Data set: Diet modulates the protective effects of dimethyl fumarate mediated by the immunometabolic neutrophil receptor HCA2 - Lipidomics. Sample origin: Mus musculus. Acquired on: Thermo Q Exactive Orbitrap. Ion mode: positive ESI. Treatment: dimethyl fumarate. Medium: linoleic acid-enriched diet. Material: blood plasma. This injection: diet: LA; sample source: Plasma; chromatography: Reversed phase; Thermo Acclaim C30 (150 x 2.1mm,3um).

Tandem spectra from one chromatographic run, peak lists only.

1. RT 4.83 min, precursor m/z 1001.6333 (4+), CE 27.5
{307.2640, 212}
{309.2794, 999}
{336.1834, 186}
{404.8817, 170}
{433.6801, 165}
{437.1405, 206}
{452.4546, 168}
{778.9374, 224}
{1246.4990, 212}
{1790.0496, 248}

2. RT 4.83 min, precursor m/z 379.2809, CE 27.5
{66.9348, 134}
{68.0757, 156}
{91.9528, 269}
{273.7317, 185}
{379.2829, 999}

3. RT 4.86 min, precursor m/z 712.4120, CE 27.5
{70.0555, 74}
{86.0967, 218}
{87.0853, 51}
{91.9508, 293}
{146.9823, 999}
{183.1755, 58}
{295.3000, 54}
{339.2972, 54}
{439.3801, 335}
{461.3627, 389}
{482.1321, 65}
{508.2906, 86}
{508.3625, 59}
{585.3530, 373}
{644.4295, 295}
{696.5500, 72}

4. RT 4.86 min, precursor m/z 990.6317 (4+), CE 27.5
{307.2665, 122}
{309.2792, 999}
{420.1451, 142}
{447.4792, 131}
{508.3681, 273}
{525.5089, 172}
{1593.9535, 209}
{2675.4346, 229}
{3457.3721, 206}

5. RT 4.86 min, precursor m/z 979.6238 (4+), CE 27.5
{307.2638, 220}
{309.2779, 999}
{463.2569, 273}
{1535.7971, 315}
{3390.7661, 303}

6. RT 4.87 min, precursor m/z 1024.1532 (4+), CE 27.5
{307.2013, 156}
{309.2801, 999}
{310.2840, 308}
{324.0774, 164}
{372.1851, 212}
{1622.9299, 313}
{1746.1854, 256}
{2122.8833, 289}
{3978.7466, 309}

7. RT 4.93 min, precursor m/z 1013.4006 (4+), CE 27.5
{309.2807, 999}
{310.2812, 217}
{490.9945, 196}
{514.7750, 159}
{2735.5254, 203}

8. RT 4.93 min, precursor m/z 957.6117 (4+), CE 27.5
{283.1758, 163}
{307.2639, 211}
{309.2801, 999}
{310.2833, 149}
{334.9215, 159}
{508.3410, 176}
{552.1031, 206}
{613.3231, 240}
{751.2184, 205}
{1421.4125, 214}

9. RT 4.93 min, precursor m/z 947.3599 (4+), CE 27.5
{307.2636, 125}
{309.2791, 999}
{310.2840, 292}
{357.2872, 111}
{442.1021, 123}
{471.6039, 123}
{607.9813, 175}
{784.3493, 154}
{3334.0974, 199}

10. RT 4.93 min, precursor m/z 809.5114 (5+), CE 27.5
{283.2662, 201}
{295.7405, 185}
{309.2811, 999}
{309.4052, 175}
{310.2831, 168}
{394.7016, 199}
{456.2792, 184}
{492.3578, 223}
{697.8970, 249}
{906.2523, 246}

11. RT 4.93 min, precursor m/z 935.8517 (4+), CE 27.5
{307.2656, 270}
{309.2802, 999}
{310.2840, 181}
{336.6473, 180}
{366.6157, 157}
{506.6467, 161}
{528.0649, 168}
{673.0663, 183}
{1205.8508, 182}

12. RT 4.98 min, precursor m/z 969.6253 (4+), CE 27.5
{308.2696, 122}
{309.2802, 999}
{310.2828, 213}
{312.8386, 117}
{508.3842, 208}
{665.7059, 124}
{1240.7971, 130}
{1547.7760, 173}
{1593.6683, 175}
{1594.1025, 149}
{1664.5176, 175}
{1930.3351, 152}
{3193.8140, 151}
